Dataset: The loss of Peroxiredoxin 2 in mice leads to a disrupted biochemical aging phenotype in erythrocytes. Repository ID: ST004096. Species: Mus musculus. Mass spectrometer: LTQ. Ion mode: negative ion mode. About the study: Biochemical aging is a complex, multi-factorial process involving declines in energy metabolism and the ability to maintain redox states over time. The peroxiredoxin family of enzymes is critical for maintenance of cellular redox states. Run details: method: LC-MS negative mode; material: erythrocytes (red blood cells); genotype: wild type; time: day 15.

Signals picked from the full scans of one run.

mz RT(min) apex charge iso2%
494.8 0.71 2.5e4 - -
556.6 0.71 2.4e4 - -
594.0 0.71 2.3e4 - -
368.9 0.71 2.3e4 - -
678.7 0.71 2.3e4 1 -
510.9 0.71 2.2e4 - -
741.7 0.71 2.0e4 - -
700.7 0.71 2.0e4 - -
510.0 0.71 1.9e4 - -
762.6 0.71 1.7e4 - -
756.6 0.71 1.6e4 1 -
902.2 0.71 1.4e4 - -
313.8 0.71 1.4e4 - -
820.8 0.71 1.4e4 - -
798.5 0.71 1.4e4 - -
794.4 0.71 1.4e4 - -
277.1 0.71 1.4e4 - -
639.3 0.71 1.4e4 - -
411.1 0.72 7.1e4 - -
369.8 0.72 5.1e4 1 -
307.9 0.72 5.0e4 1 -
469.7 0.72 4.3e4 - -
385.7 0.72 3.6e4 - -
410.0 0.72 2.7e4 - -
407.7 0.72 2.4e4 - -
453.0 0.72 2.4e4 - -
432.9 0.72 2.1e4 - -
331.8 0.72 1.8e4 - -
753.7 0.72 1.7e4 - -
167.1 0.72 1.7e4 - -
677.5 0.72 1.7e4 - -
537.7 0.72 1.6e4 - -
578.8 0.72 1.6e4 - -
739.5 0.72 1.5e4 - -
768.9 0.72 1.5e4 - -
770.3 0.72 1.4e4 - -
669.5 0.72 1.4e4 - -
495.8 0.72 1.4e4 - -
454.8 0.72 1.4e4 - -
285.2 0.73 4.9e4 - -
